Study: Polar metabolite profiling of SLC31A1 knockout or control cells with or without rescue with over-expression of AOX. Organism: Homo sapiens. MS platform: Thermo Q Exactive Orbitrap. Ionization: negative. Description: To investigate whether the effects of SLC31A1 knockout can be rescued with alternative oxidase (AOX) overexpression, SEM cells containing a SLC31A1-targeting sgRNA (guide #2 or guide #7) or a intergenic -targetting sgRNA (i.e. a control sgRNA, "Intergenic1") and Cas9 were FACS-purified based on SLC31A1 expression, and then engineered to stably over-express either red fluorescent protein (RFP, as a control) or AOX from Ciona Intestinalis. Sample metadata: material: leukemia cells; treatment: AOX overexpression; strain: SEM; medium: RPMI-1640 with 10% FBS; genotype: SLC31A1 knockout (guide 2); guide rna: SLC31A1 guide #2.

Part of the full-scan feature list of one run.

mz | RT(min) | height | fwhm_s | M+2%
102.020 | 9.67 | 1.1e5 | 10 | -
129.031 | 9.67 | 9.8e4 | 16 | -
292.087 | 9.67 | 9.4e4 | 10 | -
120.999 | 9.67 | 9.2e4 | 7 | -
154.047 | 9.67 | 9.1e4 | 16 | -
297.083 | 9.67 | 8.7e4 | 12 | -
487.095 | 9.68 | 1.9e5 | 13 | -
675.074 | 9.68 | 1.4e5 | 9 | 19
387.067 | 9.68 | 1.1e5 | 31 | -
546.100 | 9.68 | 8.4e4 | 10 | -
193.036 | 9.69 | 1.2e6 | 15 | -
274.057 | 9.69 | 3.6e5 | 18 | -
395.084 | 9.69 | 3.3e5 | 18 | -
347.040 | 9.69 | 3.3e5 | 9 | -
251.024 | 9.69 | 3.1e5 | 13 | -
189.052 | 9.69 | 3.0e5 | 37 | -
276.045 | 9.69 | 2.0e5 | 23 | -
93.035 | 9.69 | 1.9e5 | 89 | -
529.085 | 9.69 | 1.4e5 | 15 | -
354.074 | 9.69 | 1.4e5 | 6 | -
118.030 | 9.69 | 1.3e5 | 69 | -
343.021 | 9.69 | 1.2e5 | 7 | -
413.066 | 9.69 | 1.2e5 | 21 | -
115.040 | 9.69 | 9.7e4 | 13 | -
154.994 | 9.69 | 9.4e4 | 12 | -
129.056 | 9.69 | 9.3e4 | 6 | -
364.070 | 9.69 | 8.5e4 | 19 | -
301.069 | 9.72 | 2.1e5 | 15 | -
363.034 | 9.73 | 9.8e5 | 13 | -
117.019 | 9.74 | 1.5e6 | 12 | -
219.051 | 9.74 | 7.7e5 | 13 | -
119.035 | 9.74 | 5.8e5 | 42 | -
221.030 | 9.74 | 3.1e5 | 16 | -
98.025 | 9.74 | 2.8e5 | 79 | -
336.105 | 9.74 | 1.7e5 | 37 | -
229.012 | 9.74 | 1.7e5 | 10 | -
411.079 | 9.74 | 1.0e5 | 19 | -
145.051 | 9.74 | 9.7e4 | 16 | -
429.089 | 9.74 | 9.3e4 | 9 | -
88.040 | 9.74 | 8.7e4 | 7 | -
381.046 | 9.76 | 6.8e5 | 15 | -
193.024 | 9.76 | 4.4e5 | 27 | -
359.063 | 9.76 | 4.4e5 | 19 | -
217.036 | 9.76 | 3.7e5 | 24 | -
166.044 | 9.76 | 1.6e5 | 24 | -
397.101 | 9.76 | 9.2e4 | 18 | -
309.095 | 9.76 | 8.2e4 | 4 | -
510.076 | 9.76 | 8.1e4 | 18 | -
584.125 | 9.78 | 1.6e5 | 16 | -
248.078 | 9.79 | 1.7e5 | 13 | -
191.029 | 9.79 | 1.6e5 | 7 | -
382.081 | 9.79 | 1.4e5 | 16 | -
100.012 | 9.79 | 1.3e5 | 28 | -
598.038 | 9.79 | 1.2e5 | 6 | -
185.112 | 9.79 | 9.5e4 | 19 | -
152.035 | 9.79 | 9.3e4 | 9 | -
160.041 | 9.79 | 7.9e4 | 7 | -
147.035 | 9.81 | 2.0e5 | 12 | -
423.040 | 9.81 | 1.7e5 | 14 | -
801.120 | 9.81 | 1.1e5 | 9 | -
423.115 | 9.81 | 9.9e4 | 26 | -
381.543 | 9.81 | 9.3e4 | 15 | -
448.005 | 9.81 | 8.9e4 | 7 | -
156.996 | 9.81 | 8.5e4 | 6 | -
609.089 | 9.81 | 8.4e4 | 13 | -
447.991 | 9.83 | 3.7e5 | 14 | -
425.004 | 9.83 | 2.5e5 | 11 | -
85.030 | 9.84 | 1.6e6 | 22 | -
391.033 | 9.84 | 1.5e6 | 19 | -
83.014 | 9.84 | 1.1e6 | 25 | -
408.048 | 9.84 | 9.4e5 | 15 | -
210.034 | 9.84 | 7.0e5 | 19 | -
134.047 | 9.84 | 5.8e5 | 19 | -
228.052 | 9.84 | 5.3e5 | 13 | -
78.959 | 9.84 | 4.9e5 | 15 | -
853.059 | 9.84 | 4.4e5 | 10 | -
390.037 | 9.84 | 3.7e5 | 19 | -
257.982 | 9.84 | 3.5e5 | 3 | -
149.034 | 9.84 | 3.3e5 | 15 | -
365.055 | 9.84 | 2.9e5 | 12 | -
443.014 | 9.84 | 2.3e5 | 12 | -
429.059 | 9.84 | 1.6e5 | 13 | -
446.075 | 9.84 | 1.2e5 | 13 | -
533.066 | 9.84 | 1.2e5 | 9 | -
481.039 | 9.84 | 1.2e5 | 9 | -
329.052 | 9.84 | 1.2e5 | 12 | -
379.966 | 9.84 | 9.4e4 | 18 | -
439.053 | 9.84 | 9.2e4 | 12 | -
640.032 | 9.86 | 1.3e5 | 13 | -
323.029 | 9.86 | 1.3e6 | 10 | -
346.057 | 9.86 | 1.1e6 | 13 | -
245.972 | 9.86 | 8.6e5 | 14 | -
71.014 | 9.86 | 7.2e5 | 25 | -
420.072 | 9.86 | 5.6e5 | 12 | -
428.058 | 9.86 | 4.3e5 | 15 | -
165.060 | 9.86 | 4.1e5 | 21 | -
578.961 | 9.86 | 3.1e5 | 21 | -
88.012 | 9.86 | 2.8e5 | 19 | -
130.999 | 9.86 | 2.6e5 | 22 | -
466.003 | 9.86 | 2.5e5 | 12 | -
318.095 | 9.86 | 2.4e5 | 10 | -
515.056 | 9.86 | 1.4e5 | 7 | -
331.031 | 9.86 | 1.4e5 | 14 | -
411.049 | 9.86 | 1.2e5 | 13 | -
158.925 | 9.86 | 1.2e5 | 12 | -
441.050 | 9.86 | 1.2e5 | 13 | -
118.023 | 9.86 | 1.2e5 | 12 | -
387.058 | 9.86 | 1.1e5 | 31 | -
321.066 | 9.86 | 9.8e4 | 18 | -
114.056 | 9.86 | 8.7e4 | 6 | -
345.083 | 9.86 | 8.6e4 | 15 | -
290.968 | 9.88 | 2.8e5 | 13 | -
302.534 | 9.89 | 5.6e5 | 12 | -
177.041 | 9.89 | 3.4e5 | 13 | -
129.024 | 9.89 | 1.5e5 | 16 | -
347.061 | 9.89 | 1.5e5 | 15 | -
217.016 | 9.89 | 1.3e5 | 16 | -
313.045 | 9.89 | 1.3e5 | 11 | -
231.015 | 9.89 | 1.2e5 | 4 | -
579.963 | 9.89 | 1.1e5 | 16 | -
433.062 | 9.89 | 1.0e5 | 12 | -
448.994 | 9.89 | 9.2e4 | 15 | -
461.025 | 9.89 | 8.8e4 | 12 | -
112.999 | 9.89 | 8.5e4 | 7 | -
343.029 | 9.89 | 8.2e4 | 10 | -
336.066 | 9.89 | 8.0e4 | 4 | -
384.051 | 9.91 | 4.0e5 | 16 | -
271.105 | 9.91 | 8.3e4 | 15 | -
197.996 | 9.91 | 1.8e5 | 9 | -
230.067 | 9.91 | 1.5e5 | 14 | -
294.050 | 9.91 | 1.4e5 | 8 | -
466.101 | 9.91 | 8.0e4 | 10 | -
541.085 | 9.93 | 1.1e5 | 15 | -
138.986 | 9.94 | 9.1e5 | 6 | -
364.991 | 9.94 | 5.7e5 | 3 | -
602.988 | 9.94 | 2.5e5 | 3 | -
152.981 | 9.94 | 2.5e5 | 18 | -
175.017 | 9.94 | 2.2e5 | 9 | -
368.009 | 9.94 | 1.9e5 | 15 | -
353.054 | 9.94 | 1.8e5 | 15 | -
197.977 | 9.94 | 1.7e5 | 7 | -
249.025 | 9.94 | 1.4e5 | 16 | -
361.019 | 9.94 | 1.4e5 | 8 | -
185.009 | 9.94 | 1.1e5 | 18 | -
362.041 | 9.94 | 1.1e5 | 10 | -
350.976 | 9.94 | 1.0e5 | 4 | -
115.040 | 9.94 | 1.0e5 | 38 | -
152.035 | 9.94 | 1.0e5 | 6 | -
171.103 | 9.94 | 1.0e5 | 26 | -
424.043 | 9.96 | 5.3e5 | 11 | -
232.055 | 9.96 | 1.6e5 | 10 | -
559.098 | 9.96 | 1.3e5 | 12 | -
189.021 | 9.96 | 1.1e5 | 7 | -
168.991 | 9.96 | 9.8e4 | 6 | -
343.078 | 9.96 | 9.5e4 | 27 | -
406.032 | 9.98 | 4.0e5 | 9 | -
253.050 | 9.98 | 8.8e4 | 6 | -
399.042 | 9.99 | 5.0e5 | 12 | -
320.063 | 9.99 | 5.0e5 | 33 | -
417.053 | 9.99 | 4.4e5 | 8 | -
440.999 | 9.99 | 2.2e5 | 6 | -
377.014 | 9.99 | 2.1e5 | 8 | -
151.051 | 9.99 | 1.8e5 | 21 | -
755.081 | 9.99 | 1.7e5 | 9 | -
613.144 | 9.99 | 1.6e5 | 10 | -
121.041 | 9.99 | 1.3e5 | 41 | -
377.034 | 9.99 | 1.2e5 | 9 | -
102.028 | 9.99 | 1.1e5 | 12 | -
193.062 | 9.99 | 1.0e5 | 7 | -
233.011 | 9.99 | 8.3e4 | 8 | -
363.069 | 9.99 | 8.3e4 | 13 | -
656.026 | 10.01 | 1.1e5 | 17 | -
421.024 | 10.01 | 9.6e4 | 15 | -
342.077 | 10.01 | 4.1e5 | 28 | -
163.051 | 10.01 | 1.4e5 | 12 | -
181.062 | 10.01 | 1.2e5 | 15 | -
531.050 | 10.01 | 9.8e4 | 9 | -
400.045 | 10.01 | 8.1e4 | 9 | -
634.047 | 10.04 | 4.5e5 | 12 | -
438.982 | 10.04 | 2.1e5 | 11 | -
197.995 | 10.04 | 1.8e5 | 11 | -
456.993 | 10.04 | 1.5e5 | 10 | -
207.024 | 10.04 | 1.4e5 | 11 | -
146.025 | 10.04 | 1.2e5 | 60 | -
289.069 | 10.04 | 1.2e5 | 9 | -
77.013 | 10.04 | 1.0e5 | 15 | -
598.104 | 10.06 | 1.3e5 | 10 | -
185.112 | 10.06 | 8.8e4 | 7 | -
459.001 | 10.06 | 8.2e4 | 10 | -
208.018 | 10.09 | 1.4e6 | 17 | -
80.965 | 10.09 | 1.0e6 | 330 | -
76.012 | 10.09 | 2.9e5 | 18 | -
165.029 | 10.09 | 2.6e5 | 17 | -
263.089 | 10.09 | 2.4e5 | 13 | -
118.998 | 10.09 | 2.2e5 | 21 | -
549.094 | 10.09 | 1.2e5 | 20 | -
118.051 | 10.09 | 9.0e4 | 17 | -
437.019 | 10.11 | 6.1e5 | 14 | -
127.004 | 10.11 | 1.1e6 | 11 | -
228.997 | 10.11 | 4.3e5 | 18 | -
